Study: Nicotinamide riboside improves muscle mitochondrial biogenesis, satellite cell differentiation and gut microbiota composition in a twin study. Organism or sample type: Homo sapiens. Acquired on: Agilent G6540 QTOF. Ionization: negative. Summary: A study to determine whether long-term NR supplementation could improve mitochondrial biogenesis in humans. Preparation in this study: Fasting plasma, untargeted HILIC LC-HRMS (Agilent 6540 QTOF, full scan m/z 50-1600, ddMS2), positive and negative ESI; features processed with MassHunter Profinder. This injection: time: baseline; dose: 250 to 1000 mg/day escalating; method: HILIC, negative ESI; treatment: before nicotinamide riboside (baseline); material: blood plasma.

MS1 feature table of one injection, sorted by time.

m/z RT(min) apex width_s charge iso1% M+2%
550.995 7.64 1.2e3 34 - - -
436.996 7.64 8.6e2 9 - - -
646.998 7.65 9.4e2 12 - - -
236.983 7.65 8.2e2 6 - - -
695.009 7.66 1.1e3 4 - - -
356.995 7.66 1.0e3 12 - - -
392.998 7.67 9.3e2 5 - - -
538.998 7.67 9.3e2 7 - - -
442.994 7.67 8.8e2 9 - - -
490.996 7.67 8.7e2 40 - - -
244.990 7.68 9.3e2 9 - - -
440.993 7.68 9.0e2 13 - - -
648.998 7.68 8.7e2 14 - - -
572.997 7.69 8.2e2 10 - - -
458.993 7.70 9.6e2 31 - - -
721.002 7.70 8.4e2 12 - - -
568.998 7.70 8.4e2 20 - - -
436.990 7.74 8.6e2 5 - - -
326.990 7.75 1.2e3 39 - - -
466.993 7.75 9.1e2 11 - - -
218.989 7.75 8.3e2 24 - - -
408.993 7.76 1.2e3 17 - - -
346.995 7.77 9.7e2 12 - - -
586.997 7.77 9.1e2 12 - - -
614.998 7.77 8.3e2 21 - - -
320.998 7.78 9.5e2 18 - - -
502.996 7.78 9.1e2 18 - - -
384.994 7.78 8.8e2 17 - - -
438.996 7.78 8.5e2 29 - - -
505.001 7.78 8.5e2 17 - - -
318.984 7.79 9.4e2 3 - - -
422.999 7.79 8.3e2 21 - - -
244.988 7.80 9.7e2 24 - - -
324.995 7.80 9.7e2 24 - - -
623.001 7.81 1.0e3 24 - - -
500.994 7.81 8.7e2 19 - - -
396.994 7.81 8.5e2 35 - - -
581.003 7.82 9.0e2 15 - - -
302.989 7.82 8.3e2 28 - - -
306.997 7.83 9.3e2 5 - - -
688.997 7.83 9.0e2 20 - - -
416.990 7.83 8.6e2 7 - - -
259.002 7.85 1.0e3 5 - - -
368.989 7.85 9.7e2 10 - - -
470.993 7.85 9.3e2 13 - - -
314.990 7.85 8.7e2 10 - - -
575.000 7.85 8.7e2 5 - - -
358.996 7.86 1.2e3 17 - - -
679.000 7.86 8.7e2 10 - - -
379.001 7.86 8.5e2 4 - - -
410.999 7.86 8.3e2 9 - - -
322.994 7.87 1.0e3 46 - - -
260.999 7.87 8.5e2 4 - - -
440.993 7.88 9.9e2 17 - - -
499.000 7.88 9.4e2 22 - - -
534.997 7.88 9.3e2 9 - - -
554.997 7.88 9.0e2 7 - - -
356.991 7.90 1.0e3 12 - - -
408.988 7.90 8.2e2 4 - - -
346.816 7.91 1.0e3 3 - - -
228.992 7.91 8.7e2 15 - - -
506.990 7.91 8.3e2 17 - - -
336.861 7.92 1.0e3 4 - - -
757.000 7.92 8.3e2 6 - - -
244.985 7.93 1.2e3 6 - - -
436.990 7.93 9.2e2 8 - - -
341.001 7.93 9.1e2 16 - - -
350.996 7.94 8.9e2 6 - - -
278.989 7.94 8.9e2 9 - - -
470.989 7.96 1.2e3 7 - - -
432.996 7.96 9.6e2 21 - - -
300.993 7.96 9.2e2 18 - - -
392.991 7.96 9.2e2 12 - - -
549.001 7.97 1.0e3 10 - - -
390.999 7.97 8.9e2 16 - - -
599.003 7.97 8.4e2 19 - - -
382.999 7.98 9.3e2 8 - - -
318.988 7.98 9.1e2 10 - - -
616.995 7.98 9.0e2 19 - - -
586.993 7.98 8.6e2 12 - - -
280.987 7.99 9.3e2 6 - - -
386.990 7.99 9.0e2 10 - - -
350.990 8.00 1.2e3 28 - - -
372.998 8.02 9.4e2 10 - - -
402.995 8.02 8.5e2 6 - - -
519.005 8.02 8.4e2 8 - - -
592.994 8.04 8.2e2 13 - - -
336.990 8.05 1.0e3 6 - - -
294.983 8.05 8.9e2 16 - - -
436.995 8.06 1.0e3 13 - - -
368.989 8.06 8.6e2 6 - - -
400.991 8.06 8.3e2 10 - - -
472.996 8.07 9.1e2 40 - - -
449.000 8.08 8.7e2 5 - - -
388.992 8.08 8.2e2 20 - - -
134.866 8.09 9.6e2 9 - - -
268.987 8.10 1.1e3 12 - - -
668.786 8.11 1.1e3 4 - - -
538.831 8.13 1.3e3 6 - - -
563.000 8.13 8.4e2 34 - - -
